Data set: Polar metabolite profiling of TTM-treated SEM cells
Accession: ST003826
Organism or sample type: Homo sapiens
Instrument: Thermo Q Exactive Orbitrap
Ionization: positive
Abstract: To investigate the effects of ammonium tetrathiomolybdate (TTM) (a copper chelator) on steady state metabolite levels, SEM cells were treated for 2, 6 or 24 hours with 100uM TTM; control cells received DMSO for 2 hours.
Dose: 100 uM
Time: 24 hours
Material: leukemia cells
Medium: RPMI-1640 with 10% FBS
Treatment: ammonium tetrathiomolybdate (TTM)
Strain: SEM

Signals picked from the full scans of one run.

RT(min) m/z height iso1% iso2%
2.27 166.050 1.1e5 - -
2.27 707.687 1.1e5 - -
2.27 319.285 9.3e4 - -
2.29 256.176 5.0e5 - -
2.29 174.149 3.1e5 - -
2.29 365.010 1.9e5 - -
2.29 367.006 1.2e5 - -
2.29 311.270 8.5e4 - -
2.31 326.244 1.8e5 - -
2.31 658.082 1.3e5 - -
2.31 331.003 1.2e5 - -
2.31 161.108 1.2e5 - -
2.31 297.193 1.0e5 - -
2.31 98.097 1.0e5 - -
2.31 287.233 8.4e4 - -
2.33 446.994 2.6e5 - -
2.33 468.976 2.3e5 - -
2.33 125.108 2.1e5 - -
2.33 542.122 1.5e5 - -
2.33 284.207 1.3e5 - -
2.33 337.105 1.1e5 - -
2.35 154.050 8.7e5 - -
2.35 198.149 2.3e5 - -
2.35 136.040 1.5e5 - -
2.35 183.150 1.4e5 - -
2.35 308.070 1.1e5 - -
2.35 316.127 1.0e5 - -
2.35 403.306 9.8e4 - -
2.37 202.054 1.4e5 - -
2.37 569.013 1.1e5 - -
2.37 128.144 1.1e5 - -
2.37 443.042 1.1e5 - -
2.37 485.062 1.0e5 - -
2.38 240.181 2.7e5 - -
2.38 180.102 1.5e5 - -
2.38 414.007 1.1e5 - -
2.38 369.239 9.9e4 - -
2.40 177.113 1.7e5 - -
2.40 462.968 1.5e5 - -
2.40 301.119 1.4e5 - -
2.40 279.134 1.1e5 - -
2.40 501.117 1.1e5 - -
2.40 473.085 8.4e4 - -
2.42 212.150 2.0e5 - -
2.42 140.090 1.8e5 - -
2.42 123.041 1.0e5 - -
2.42 182.191 9.3e4 - -
2.42 556.444 8.6e4 - -
2.44 190.098 1.2e5 - -
2.44 228.160 9.7e4 - -
2.44 168.079 9.2e4 - -
2.46 182.082 6.7e5 - -
2.46 169.134 5.6e5 - -
2.46 568.993 2.9e5 - -
2.46 152.107 1.5e5 - -
2.46 437.049 1.2e5 - -
2.46 309.088 1.2e5 - -
2.46 154.123 1.2e5 - -
2.46 356.015 1.1e5 - -
2.46 142.070 9.7e4 - -
2.48 124.076 3.8e5 - -
2.48 205.159 1.2e5 - -
2.48 207.160 1.0e5 - -
2.48 227.176 9.9e4 - -
2.50 211.145 1.4e5 - -
2.52 138.092 4.9e5 - -
2.52 431.038 4.6e5 23 -
2.52 489.091 4.4e5 - -
2.52 182.045 3.8e5 - -
2.52 208.017 2.4e5 - -
2.52 181.027 1.6e5 - -
2.52 250.063 1.2e5 - -
2.52 265.082 1.2e5 - -
2.52 222.149 1.1e5 - -
2.52 158.082 1.1e5 - -
2.52 367.079 9.9e4 - -
2.52 192.175 9.7e4 - -
2.52 287.140 9.6e4 - -
2.52 294.228 8.9e4 - -
2.54 148.087 3.5e5 - -
2.54 294.055 3.2e5 - -
2.54 91.054 2.0e5 - -
2.54 157.134 1.5e5 - -
2.54 332.353 1.3e5 - -
2.54 163.051 1.1e5 - -
2.54 150.075 1.0e5 - -
2.54 476.308 9.5e4 - -
2.54 354.250 9.2e4 - -
2.54 137.097 8.3e4 - -
2.54 273.254 8.2e4 - -
2.54 131.163 8.1e4 - -
2.56 122.024 1.0e5 - -
2.56 255.134 9.7e4 - -
2.56 122.060 9.3e4 - -
2.58 165.103 1.0e5 - -
2.60 517.123 6.3e5 - -
2.60 366.076 5.9e5 - -
2.60 110.060 5.8e5 - -
2.60 183.113 3.5e5 - -
2.60 89.060 2.5e5 - -
2.60 155.118 2.3e5 - -
2.60 123.092 2.0e5 - -
2.60 133.086 1.5e5 - -
2.60 156.102 1.4e5 - -
2.60 227.184 1.1e5 - -
2.60 207.150 8.9e4 - -
2.62 168.124 3.9e5 - -
2.62 196.155 1.2e5 - -
2.62 223.154 9.7e4 - -
2.64 261.122 1.4e5 - -
2.64 200.165 9.5e4 - -
2.66 298.098 1.3e5 - -
2.66 364.343 9.1e4 - -
2.68 177.066 6.3e5 - -
2.68 185.129 3.5e5 - -
2.68 314.181 1.6e5 - -
2.68 136.062 1.2e5 - -
2.68 254.187 1.1e5 - -
2.68 175.051 1.1e5 - -
2.69 151.087 7.4e5 - -
2.69 152.071 5.6e5 - -
2.69 154.087 2.4e5 - -
2.69 235.108 2.0e5 - -
2.69 158.101 1.8e5 - -
2.69 518.126 1.6e5 - -
2.69 196.097 1.2e5 - -
2.69 338.081 9.9e4 - -
2.69 449.339 9.2e4 - -
2.69 354.286 9.2e4 - -
2.69 165.103 8.9e4 - -
2.71 268.961 3.8e5 - -
2.71 349.111 2.6e5 - -
2.71 193.061 1.8e5 - -
2.71 761.995 1.7e5 - -
2.71 167.118 1.7e5 - -
2.71 243.038 1.5e5 - -
2.71 259.056 1.4e5 - -
2.71 236.048 1.3e5 - -
2.71 199.145 1.2e5 - -
2.71 191.093 1.2e5 - -
2.71 142.087 1.2e5 - -
2.71 195.114 1.1e5 - -
2.71 233.093 1.1e5 - -
2.71 235.072 1.0e5 - -
2.71 237.160 1.0e5 - -
2.71 98.097 9.9e4 - -
2.71 227.140 9.7e4 - -
2.73 182.093 5.2e5 - -
2.73 100.076 3.0e5 - -
2.73 124.063 2.5e5 - -
2.73 143.046 1.1e5 - -
2.73 266.114 1.0e5 - -
2.73 537.168 9.5e4 - -
2.75 96.045 8.2e5 - -
2.75 224.029 1.2e5 - -
2.75 227.067 1.1e5 - -
2.75 144.139 1.0e5 - -
2.75 129.103 1.0e5 - -
2.75 265.165 9.4e4 - -
2.77 157.061 8.3e5 - -
2.77 164.082 2.6e5 - -
2.77 208.155 2.4e5 - -
2.77 193.098 1.8e5 - -
2.77 361.017 1.4e5 - -
2.77 284.935 1.2e5 - -
2.79 272.077 2.3e5 - -
2.79 445.384 1.5e5 - -
2.79 133.076 1.4e5 - -
2.79 135.056 1.1e5 - -
2.81 156.079 7.9e5 - -
2.81 270.149 7.5e5 - -
2.81 196.061 5.2e5 - -
2.81 343.006 2.7e5 - -
2.81 166.087 2.7e5 - -
2.81 197.129 2.4e5 - -
2.81 233.059 2.1e5 - -
2.81 163.068 2.1e5 - -
2.81 157.050 1.9e5 - -
2.81 190.050 1.7e5 - -
2.81 146.981 1.6e5 - -
2.81 143.155 1.5e5 - -
2.81 503.107 1.5e5 - -
2.81 168.102 1.3e5 - -
2.81 186.113 1.3e5 - -
2.81 180.085 1.2e5 - -
2.83 184.097 3.2e5 - -
2.83 414.043 1.9e5 - -
2.83 214.108 1.4e5 - -
2.83 198.096 1.2e5 - -
2.87 226.119 5.7e5 - -
2.87 180.066 4.5e5 - -
2.87 191.082 3.3e5 - -
2.87 90.055 2.8e5 - -
2.87 158.166 2.6e5 - -
2.87 91.054 2.0e5 - -
2.87 259.045 1.5e5 - -
2.87 382.999 1.5e5 - -
2.87 189.066 1.4e5 - -
2.87 154.123 1.3e5 - -
2.87 315.123 1.3e5 - -
